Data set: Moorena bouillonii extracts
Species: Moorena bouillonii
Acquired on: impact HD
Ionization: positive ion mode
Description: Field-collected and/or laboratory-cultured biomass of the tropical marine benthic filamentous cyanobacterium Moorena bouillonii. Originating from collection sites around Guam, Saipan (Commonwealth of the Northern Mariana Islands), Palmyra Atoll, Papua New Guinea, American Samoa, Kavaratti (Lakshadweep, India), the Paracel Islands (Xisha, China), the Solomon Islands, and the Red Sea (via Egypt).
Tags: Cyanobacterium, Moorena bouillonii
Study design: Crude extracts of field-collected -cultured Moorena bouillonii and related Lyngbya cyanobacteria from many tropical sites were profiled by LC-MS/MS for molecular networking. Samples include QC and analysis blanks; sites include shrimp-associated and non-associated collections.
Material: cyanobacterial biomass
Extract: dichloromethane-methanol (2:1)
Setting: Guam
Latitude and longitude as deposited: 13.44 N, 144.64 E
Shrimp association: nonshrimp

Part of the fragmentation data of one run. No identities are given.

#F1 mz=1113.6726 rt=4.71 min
{156.0789, 5};{514.3849, 4};{794.4719, 3};{864.4816, 7};{909.5371, 4};{1063.6355, 5};{1081.6484, 14};{1082.6464, 9};{1083.6511, 4};{1095.6606, 100};{1096.6638, 63};{1097.6665, 23};{1098.6666, 7};{1109.6981, 5};{1110.6914, 6};{1111.6849, 6};{1113.6716, 85}

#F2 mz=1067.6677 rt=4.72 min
{142.0624, 2};{292.1419, 3};{326.1977, 3};{382.3031, 1};{411.2532, 1};{422.2947, 1};{496.3757, 1};{514.3817, 1};{518.3804, 4};{519.3850, 1};{530.3773, 1};{535.3251, 3};{536.3253, 1};{554.3564, 4};{555.3637, 2};{556.3526, 1};{557.3589, 1};{565.2466, 1};{1063.6680, 3};{1064.6730, 5};{1065.6741, 3};{1067.6664, 100}

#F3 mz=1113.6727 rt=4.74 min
{156.0798, 4};{572.4235, 3};{608.4050, 3};{864.4808, 6};{909.5370, 4};{1063.6340, 5};{1064.6345, 3};{1081.6478, 14};{1082.6504, 9};{1083.6547, 4};{1095.6615, 100};{1096.6641, 63};{1097.6702, 20};{1098.6680, 6};{1109.6951, 5};{1110.6982, 7};{1111.7057, 5};{1113.6724, 89}

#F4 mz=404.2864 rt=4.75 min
{81.0380, 14};{83.0546, 21};{95.0553, 29};{100.0836, 14};{105.0408, 21};{109.0728, 20};{121.0750, 18};{133.0785, 15};{147.0939, 12};{153.0525, 12};{161.1106, 14};{171.1161, 16};{252.2187, 19};{297.2132, 23};{308.2855, 73};{334.3001, 67};{335.3039, 20};{342.2702, 12};{366.3284, 25};{402.2419, 32};{402.3274, 100};{404.2863, 89}

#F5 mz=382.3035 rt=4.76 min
{83.0544, 1};{114.0643, 1};{117.0433, 3};{131.0605, 2};{133.0767, 5};{143.0623, 3};{159.0950, 17};{160.0991, 2};{173.1121, 11};{174.1162, 1};{185.1132, 4};{199.1306, 1};{213.1472, 1};{223.1319, 2};{255.1966, 2};{300.2213, 38};{301.2248, 8};{364.3486, 2};{382.3034, 100}

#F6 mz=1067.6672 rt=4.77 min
{142.0627, 2};{210.1312, 2};{211.1266, 2};{213.1066, 3};{292.1411, 2};{294.1700, 4};{326.1996, 11};{514.3860, 2};{518.3781, 3};{528.3073, 2};{535.3236, 5};{536.3290, 3};{538.3613, 1};{552.3593, 1};{554.3582, 3};{566.3519, 2};{845.5657, 1};{1041.6888, 3};{1063.6703, 14};{1064.6753, 22};{1065.6707, 10};{1067.6666, 100}

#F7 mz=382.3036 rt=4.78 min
{83.0541, 1};{109.0733, 1};{114.0641, 1};{117.0433, 3};{131.0609, 2};{133.0767, 5};{143.0621, 4};{157.0800, 1};{159.0952, 19};{160.0986, 2};{173.1123, 12};{174.1158, 2};{185.1134, 5};{187.1292, 1};{199.1303, 2};{223.1318, 2};{255.1967, 2};{300.2214, 40};{301.2244, 8};{382.3035, 100}

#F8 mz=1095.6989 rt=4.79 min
{126.0291, 2};{142.0618, 5};{156.0800, 3};{210.1305, 2};{211.1295, 2};{213.1062, 9};{294.1701, 7};{326.1980, 18};{327.1999, 7};{420.3168, 2};{425.2710, 2};{530.3788, 4};{532.3923, 3};{535.3220, 3};{566.3553, 6};{567.3594, 2};{568.3676, 4};{846.4695, 4};{1081.6434, 15};{1082.6520, 8};{1093.6760, 4};{1095.6975, 100}

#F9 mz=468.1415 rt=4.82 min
{103.0253, 6};{105.0415, 100};{106.0452, 10};{117.0433, 8};{167.9728, 6};{197.0764, 4};{223.0956, 7};{260.0058, 4};{286.0238, 3};{287.1308, 3};{301.1478, 17};{302.1507, 4};{364.0741, 26};{365.0761, 6};{390.0918, 4};{468.1401, 28}

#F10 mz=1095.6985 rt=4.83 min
{142.0628, 7};{144.0425, 4};{156.0801, 4};{210.1319, 3};{211.1293, 3};{213.1072, 10};{294.1700, 9};{295.1731, 3};{326.1980, 28};{327.2015, 10};{530.3819, 4};{535.3200, 3};{566.3563, 6};{568.3701, 3};{593.2747, 4};{594.2785, 3};{694.3361, 3};{846.4729, 3};{1081.6454, 18};{1082.6483, 11};{1093.6823, 4};{1095.6978, 100}

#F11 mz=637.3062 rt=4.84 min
{147.0937, 7};{239.0306, 3};{337.0149, 26};{338.0185, 4};{393.0800, 31};{394.0835, 5};{469.1150, 8};{525.1771, 39};{526.1804, 10};{581.2418, 100};{582.2452, 35};{583.2487, 5};{637.3051, 30}

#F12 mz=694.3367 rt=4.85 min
{117.0431, 14};{131.0245, 9};{241.1264, 4};{306.1371, 8};{311.2833, 3};{328.1214, 38};{329.1249, 7};{337.0151, 3};{359.2476, 66};{360.2517, 16};{389.1871, 47};{390.1911, 12};{393.0800, 6};{525.1790, 7};{581.2421, 30};{582.2484, 7};{637.3041, 22};{638.3088, 7};{691.4145, 3};{691.6175, 3};{692.4099, 3};{694.3362, 100}

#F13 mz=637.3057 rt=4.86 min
{147.0938, 8};{239.0325, 5};{337.0153, 34};{338.0191, 4};{393.0802, 37};{394.0832, 7};{469.1140, 8};{525.1788, 41};{526.1821, 11};{581.2422, 100};{582.2454, 35};{583.2488, 6};{637.3052, 30}

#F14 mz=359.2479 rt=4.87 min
{81.0374, 6};{83.0543, 7};{93.0405, 4};{95.0568, 10};{100.0475, 3};{100.0825, 3};{105.0419, 4};{109.0733, 5};{115.0273, 3};{117.0426, 11};{121.0747, 6};{123.0939, 3};{135.0897, 3};{145.0781, 4};{147.0565, 3};{149.1094, 5};{261.2074, 5};{299.2276, 3};{317.1989, 26};{318.2014, 4};{341.1273, 3};{359.2472, 100}

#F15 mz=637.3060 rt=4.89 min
{147.0937, 8};{239.0319, 6};{288.1664, 3};{337.0153, 37};{338.0190, 5};{393.0806, 40};{394.0839, 7};{469.1144, 9};{469.2310, 10};{470.2342, 4};{525.1779, 41};{526.1819, 12};{581.2422, 100};{582.2457, 33};{583.2494, 7};{634.3499, 9};{635.3553, 5};{637.3060, 30}

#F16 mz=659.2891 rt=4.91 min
{105.0422, 1};{117.0421, 4};{133.0770, 1};{161.0737, 1};{163.1275, 1};{192.0018, 1};{207.0987, 1};{275.2614, 1};{293.2707, 1};{294.1366, 1};{311.2836, 1};{359.2496, 1};{381.1522, 1};{389.1857, 2};{391.1585, 1};{583.2473, 1};{656.3333, 19};{656.5074, 1};{656.6337, 1};{657.3389, 11};{657.4695, 2};{659.2883, 100}

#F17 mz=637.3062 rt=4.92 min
{147.0940, 10};{194.0448, 7};{239.0322, 6};{288.1671, 12};{337.0153, 38};{338.0188, 4};{393.0806, 41};{394.0836, 7};{457.2307, 5};{469.1151, 10};{469.2305, 39};{470.2337, 13};{471.2317, 6};{486.2582, 5};{525.1783, 43};{526.1818, 11};{581.2422, 100};{582.2452, 33};{583.2485, 6};{634.3497, 27};{635.3539, 15};{637.3054, 29}

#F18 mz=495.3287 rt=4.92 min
{81.0381, 17};{95.0559, 46};{99.0154, 38};{107.0575, 22};{109.0735, 30};{111.0536, 17};{117.0432, 100};{119.0591, 27};{121.0752, 47};{123.0545, 42};{123.0905, 24};{133.0768, 23};{139.0516, 32};{141.0681, 23};{147.0936, 33};{159.0957, 19};{161.1110, 25};{173.1125, 17};{177.1080, 26};{179.1593, 75};{245.2120, 21};{263.2242, 64}

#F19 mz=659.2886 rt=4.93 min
{117.0434, 6};{294.1350, 4};{359.2493, 4};{381.1540, 6};{389.1873, 10};{390.1906, 3};{656.3319, 100};{657.3359, 50};{657.4116, 8};{659.2893, 81}

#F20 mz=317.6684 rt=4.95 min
{79.0221, 14};{91.0239, 13};{93.0406, 20};{105.0416, 20};{107.0575, 17};{121.0749, 9};{149.0731, 10};{164.0312, 19};{165.0398, 11};{166.0474, 24};{167.0383, 15};{173.0378, 15};{182.0437, 87};{183.0477, 12};{194.0452, 31};{223.0742, 11};{229.1052, 11};{235.0753, 16};{235.1035, 9};{276.1647, 10};{288.1664, 100};{289.1697, 18}

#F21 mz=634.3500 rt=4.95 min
{117.0434, 3};{182.0448, 4};{194.0452, 13};{288.1668, 27};{289.1697, 5};{457.2296, 9};{458.2350, 4};{469.2304, 100};{470.2336, 33};{471.2308, 12};{486.2570, 11};{487.2621, 4};{581.2407, 5};{634.3495, 78}

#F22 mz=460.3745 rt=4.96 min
{147.0566, 9};{162.0700, 90};{163.0733, 9};{164.0856, 100};{165.0890, 12};{222.1328, 5};{400.3149, 3}

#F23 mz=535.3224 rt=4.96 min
{157.0251, 4};{341.1128, 6};{379.1661, 10};{383.2490, 17};{384.2534, 5};{461.2666, 3};{474.2391, 4};{496.3744, 9};{497.3771, 4};{505.2576, 4};{515.2415, 9};{517.3103, 15};{518.3153, 5};{533.2531, 100};{535.3222, 32}

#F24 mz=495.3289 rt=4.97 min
{95.0557, 68};{99.0151, 64};{107.0575, 31};{109.0735, 42};{111.0531, 28};{117.0433, 72};{119.0592, 32};{121.0749, 67};{123.0547, 63};{123.0910, 41};{133.0767, 27};{139.0514, 50};{141.0673, 31};{147.0937, 48};{159.0948, 30};{161.1110, 35};{177.1075, 40};{179.1596, 100};{203.1620, 24};{221.1375, 26};{245.2116, 31};{263.2238, 82}

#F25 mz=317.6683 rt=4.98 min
{79.0227, 9};{91.0234, 15};{93.0400, 16};{105.0411, 13};{107.0575, 17};{110.9989, 12};{123.9965, 8};{131.0609, 8};{149.0727, 8};{164.0315, 19};{165.0392, 10};{166.0469, 17};{167.0383, 12};{173.0381, 17};{182.0439, 81};{194.0455, 34};{223.0733, 8};{229.1053, 15};{235.0749, 18};{235.1055, 12};{288.1661, 100};{289.1694, 20}

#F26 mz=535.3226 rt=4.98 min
{157.0248, 6};{267.0711, 4};{284.9978, 4};{341.1128, 10};{355.0621, 4};{379.1656, 17};{380.1693, 3};{383.2487, 30};{384.2523, 8};{401.2586, 3};{461.2660, 4};{474.2394, 4};{496.3734, 5};{505.2573, 5};{507.2712, 4};{515.2424, 19};{516.2459, 7};{517.3112, 27};{518.3150, 8};{532.4702, 4};{533.2526, 100};{535.3222, 51}

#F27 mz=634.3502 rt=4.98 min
{182.0438, 4};{194.0449, 13};{288.1669, 26};{289.1707, 5};{457.2310, 11};{469.2308, 100};{470.2335, 33};{471.2293, 12};{486.2578, 10};{487.2627, 4};{634.3495, 79}

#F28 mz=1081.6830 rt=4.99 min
{142.0628, 3};{183.0930, 1};{280.1513, 1};{292.1383, 2};{312.1820, 2};{425.2720, 4};{426.2751, 2};{512.3679, 1};{528.3645, 1};{529.3677, 1};{532.3952, 2};{533.2518, 3};{534.2552, 1};{535.3208, 8};{536.3243, 4};{537.3260, 1};{548.3453, 1};{568.3716, 3};{570.3647, 1};{1079.5950, 1};{1079.6600, 3};{1081.6821, 100}

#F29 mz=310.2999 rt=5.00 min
{88.0449, 4};{102.0627, 3};{228.2165, 100};{229.2201, 14};{310.2997, 16}

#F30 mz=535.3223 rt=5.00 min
{157.0252, 8};{223.0468, 5};{225.0266, 5};{267.0706, 5};{284.9976, 7};{299.0510, 6};{341.1118, 12};{355.0612, 11};{379.1661, 19};{380.1695, 4};{383.2481, 43};{384.2518, 10};{435.2494, 5};{447.2134, 6};{507.2717, 11};{508.2758, 5};{515.2410, 15};{516.2448, 5};{517.3106, 40};{518.3159, 12};{533.2524, 100};{535.3215, 68}

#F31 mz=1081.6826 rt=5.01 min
{142.0634, 2};{156.0791, 1};{280.1529, 2};{312.1826, 1};{326.1970, 1};{425.2714, 4};{426.2749, 1};{517.3105, 1};{528.3661, 2};{529.3688, 1};{532.3941, 1};{533.2540, 2};{535.2686, 1};{535.3237, 5};{536.3250, 3};{537.3285, 1};{566.3419, 1};{593.2780, 1};{1078.6635, 1};{1079.5726, 1};{1079.6652, 3};{1081.6827, 100}

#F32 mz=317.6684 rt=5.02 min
{77.0046, 12};{79.0229, 29};{81.0377, 20};{93.0401, 21};{105.0404, 17};{107.0573, 49};{109.0717, 13};{119.0588, 16};{121.0738, 18};{133.0768, 13};{135.0929, 13};{147.0941, 19};{164.0318, 32};{166.0465, 15};{173.0380, 20};{182.0443, 81};{194.0444, 46};{223.0749, 14};{235.0739, 28};{257.2366, 20};{288.1669, 100};{289.1703, 26}

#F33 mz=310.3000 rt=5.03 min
{88.0449, 3};{102.0626, 3};{228.2167, 100};{229.2201, 14};{310.3003, 16}

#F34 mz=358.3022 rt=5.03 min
{105.0416, 100};{106.0452, 10};{122.0705, 15};{148.0528, 5};{358.3023, 20}

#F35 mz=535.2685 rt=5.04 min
{157.0249, 4};{223.0481, 9};{225.0272, 7};{266.9865, 4};{284.9976, 10};{299.0508, 8};{341.1115, 5};{355.0614, 17};{379.1658, 9};{383.2485, 20};{384.2522, 5};{435.2489, 5};{447.2149, 5};{474.2377, 3};{496.3734, 4};{507.2726, 12};{508.2743, 4};{515.2430, 3};{517.3114, 21};{518.3140, 6};{533.2525, 62};{535.2679, 100}

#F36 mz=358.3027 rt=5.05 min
{105.0415, 100};{106.0455, 7};{122.0706, 19};{148.0530, 4};{358.3020, 20}

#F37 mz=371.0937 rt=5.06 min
{73.0137, 26};{91.0270, 8};{167.0361, 9};{169.0136, 6};{173.1110, 10};{228.2163, 8};{266.9861, 49};{267.9851, 9};{268.9658, 27};{269.9657, 6};{281.0370, 15};{283.0198, 13};{284.9982, 100};{285.9978, 21};{286.9962, 19};{299.0511, 38};{300.0498, 7};{301.0481, 6};{303.0128, 10};{310.2987, 6};{338.2938, 13};{355.0617, 7}

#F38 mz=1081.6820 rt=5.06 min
{142.0631, 1};{211.1314, 1};{280.1521, 1};{312.1820, 1};{425.2708, 2};{426.2722, 1};{472.3745, 1};{508.3526, 1};{512.3690, 1};{533.2527, 1};{535.2690, 1};{535.3256, 2};{536.3272, 1};{552.3749, 1};{565.2416, 2};{566.2445, 1};{579.2294, 1};{1049.6497, 1};{1077.6819, 1};{1078.6729, 1};{1079.6658, 5};{1081.6819, 100}

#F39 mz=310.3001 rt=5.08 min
{88.0451, 4};{102.0628, 4};{228.2165, 100};{229.2200, 14};{310.2999, 15}

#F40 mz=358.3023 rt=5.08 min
{105.0415, 100};{106.0451, 7};{122.0703, 13};{148.0520, 4};{358.3021, 20}

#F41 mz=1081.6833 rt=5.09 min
{142.0634, 1};{156.0800, 1};{280.1531, 1};{312.1843, 1};{326.1983, 1};{425.2710, 2};{426.2690, 1};{472.3750, 1};{516.3984, 1};{533.2485, 1};{535.2671, 1};{535.3245, 3};{536.3210, 1};{565.2419, 8};{566.2462, 4};{567.2468, 1};{579.2228, 1};{580.2249, 1};{1077.6718, 1};{1078.6958, 1};{1079.6665, 5};{1081.6821, 100}

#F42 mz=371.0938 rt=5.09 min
{73.0141, 27};{91.0275, 11};{149.0226, 7};{151.0035, 7};{167.0338, 8};{173.1112, 8};{225.0255, 7};{228.2173, 8};{266.9869, 36};{267.9864, 12};{268.9661, 27};{270.9626, 8};{281.0407, 14};{283.0199, 10};{284.9978, 100};{285.9988, 25};{286.9950, 19};{299.0500, 41};{300.0475, 8};{303.0066, 9};{310.3001, 7};{338.2953, 13}

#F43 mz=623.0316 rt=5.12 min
{228.2165, 9};{289.9318, 5};{290.9153, 4};{310.3008, 34};{311.3032, 12};{331.9448, 9};{351.9525, 6};{353.9469, 4};{393.9648, 17};{395.9607, 4};{413.9711, 12};{415.9665, 11};{455.9832, 15};{457.9804, 4};{475.9900, 17};{477.9857, 30};{478.9857, 4};{519.2378, 4};{540.0040, 76};{541.0073, 10};{558.0153, 25};{623.0316, 100}

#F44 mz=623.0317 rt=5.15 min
{287.9360, 3};{289.9311, 5};{331.9450, 9};{351.9517, 6};{353.9485, 4};{393.9646, 17};{413.9726, 11};{415.9677, 10};{455.9837, 15};{457.9793, 4};{475.9899, 17};{477.9857, 31};{501.2253, 6};{519.2370, 6};{540.0043, 79};{541.0071, 10};{558.0148, 26};{623.0316, 100}

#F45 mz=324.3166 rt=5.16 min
{69.0359, 4};{71.0522, 7};{83.0542, 9};{86.0299, 4};{88.0811, 20};{95.0554, 5};{97.0718, 8};{109.0729, 4};{114.0645, 6};{121.0750, 4};{135.0927, 6};{142.0983, 8};{156.1160, 18};{170.1334, 20};{184.1504, 17};{198.1672, 10};{212.1837, 6};{226.2016, 5};{240.2182, 6};{254.2335, 10};{284.2827, 10};{324.3167, 100}

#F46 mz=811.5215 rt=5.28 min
{243.0695, 10};{413.2097, 14};{416.3447, 30};{417.3504, 7};{453.2046, 16};{495.2883, 15};{509.2691, 7};{525.3019, 5};{527.2799, 8};{569.2914, 7};{597.3233, 17};{653.3859, 5};{667.4041, 5};{681.4186, 8};{695.4356, 6};{725.4447, 5};{737.4462, 79};{738.4505, 34};{739.4524, 9};{793.5111, 9};{794.5100, 5};{811.5193, 100}

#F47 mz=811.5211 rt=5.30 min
{243.0702, 9};{413.2094, 12};{416.3441, 26};{417.3476, 8};{453.2053, 15};{495.2910, 21};{509.2695, 8};{527.2797, 7};{569.2920, 10};{597.3239, 18};{598.3252, 5};{637.3938, 5};{653.3896, 8};{667.4056, 6};{681.4185, 8};{725.4493, 5};{737.4478, 76};{738.4503, 32};{739.4532, 8};{793.5106, 11};{794.5121, 5};{811.5206, 100}

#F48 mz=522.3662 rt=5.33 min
{400.3124, 45};{401.3158, 12};{486.3882, 100};{487.3919, 29};{488.3945, 5}

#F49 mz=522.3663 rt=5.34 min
{400.3127, 46};{401.3163, 12};{486.3886, 100};{487.3920, 29};{488.3946, 5}

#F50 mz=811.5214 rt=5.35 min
{243.0695, 7};{311.2484, 6};{416.3436, 15};{453.2060, 15};{486.3869, 5};{495.2900, 52};{496.2935, 14};{569.2917, 25};{570.2964, 7};{584.3160, 10};{637.3926, 13};{638.3948, 6};{653.3869, 10};{667.4052, 5};{709.4154, 15};{710.4184, 6};{737.4464, 70};{738.4520, 28};{739.4520, 7};{793.5114, 11};{794.5129, 5};{811.5207, 100}

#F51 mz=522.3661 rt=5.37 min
{400.3125, 47};{401.3154, 11};{486.3886, 100};{487.3918, 29};{488.3944, 4}

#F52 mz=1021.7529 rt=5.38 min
{486.3888, 100};{487.3921, 31};{488.3958, 5};{522.3662, 60};{523.3696, 19};{524.3645, 19};{525.3665, 5}

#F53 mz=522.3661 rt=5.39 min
{400.3125, 46};{401.3160, 12};{486.3886, 100};{487.3919, 30};{488.3943, 5}

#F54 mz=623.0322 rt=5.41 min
{289.9311, 5};{310.3002, 59};{311.3034, 20};{312.3107, 5};{324.3165, 6};{331.9454, 8};{351.9518, 7};{353.9485, 4};{393.9648, 15};{413.9716, 11};{415.9679, 10};{455.9836, 15};{457.9795, 5};{475.9909, 17};{477.9863, 30};{478.9827, 4};{540.0046, 78};{541.0065, 10};{545.2528, 4};{558.0154, 25};{623.0320, 100}

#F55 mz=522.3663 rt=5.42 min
{400.3127, 49};{401.3163, 13};{486.3888, 100};{487.3921, 30};{488.3954, 5}

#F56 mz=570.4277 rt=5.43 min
{95.0558, 38};{105.0050, 23};{105.0415, 30};{107.0579, 22};{109.0734, 30};{119.0591, 40};{135.0563, 37};{139.0514, 20};{147.0937, 21};{153.1047, 33};{170.1331, 65};{195.1555, 19};{259.2283, 86};{277.2405, 70};{287.2253, 38};{304.2525, 24};{313.2186, 32};{323.2038, 36};{456.3793, 32};{492.3572, 100};{493.3603, 36};{494.3551, 39}

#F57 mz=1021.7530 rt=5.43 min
{400.3127, 4};{486.3881, 100};{487.3912, 28};{488.3950, 5};{522.3655, 49};{523.3689, 16};{524.3647, 16};{525.3639, 4};{556.4332, 26};{557.4349, 9};{592.4091, 17};{593.4159, 6};{594.4100, 6}

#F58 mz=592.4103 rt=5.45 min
{470.3568, 28};{471.3602, 8};{556.4323, 100};{557.4357, 36};{558.4387, 7}

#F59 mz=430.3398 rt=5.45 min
{83.0538, 7};{95.0558, 8};{97.0719, 5};{100.0831, 14};{109.0736, 8};{123.0912, 3};{133.0757, 5};{147.0933, 4};{161.1103, 3};{179.1595, 4};{182.1346, 4};{245.2121, 8};{263.2234, 6};{280.2517, 17};{312.2794, 10};{362.3341, 100};{363.3372, 23};{364.3398, 4};{394.3619, 31};{395.3658, 8};{398.3116, 12};{400.3107, 4}

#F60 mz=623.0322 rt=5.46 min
{310.3002, 100};{311.3036, 37};{312.3080, 5};{331.9442, 5};{351.9520, 4};{393.9646, 10};{413.9719, 6};{415.9678, 6};{455.9836, 9};{457.9778, 3};{475.9898, 10};{477.9859, 17};{540.0044, 44};{541.0073, 6};{558.0155, 15};{623.0319, 57}

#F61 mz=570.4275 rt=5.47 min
{95.0560, 41};{105.0419, 26};{107.0580, 22};{109.0735, 32};{119.0590, 41};{121.0751, 26};{135.0561, 35};{139.0511, 22};{147.0939, 19};{153.1049, 36};{170.1333, 65};{195.1558, 20};{259.2289, 91};{277.2403, 78};{287.2254, 37};{305.2372, 22};{313.2193, 34};{323.2037, 38};{456.3792, 31};{492.3573, 100};{493.3596, 34};{494.3552, 36}

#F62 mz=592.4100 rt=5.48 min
{470.3568, 29};{471.3606, 9};{556.4319, 100};{557.4352, 36};{558.4387, 7}

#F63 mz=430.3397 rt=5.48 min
{83.0543, 7};{95.0560, 7};{97.0723, 4};{100.0832, 11};{109.0735, 6};{121.0761, 4};{123.0906, 5};{133.0770, 4};{147.0936, 4};{161.1100, 4};{164.0859, 4};{245.2127, 8};{263.2232, 7};{280.2514, 17};{281.2557, 4};{312.2796, 9};{362.3339, 100};{363.3367, 24};{394.3613, 30};{395.3651, 7};{398.3114, 11};{400.3094, 4}
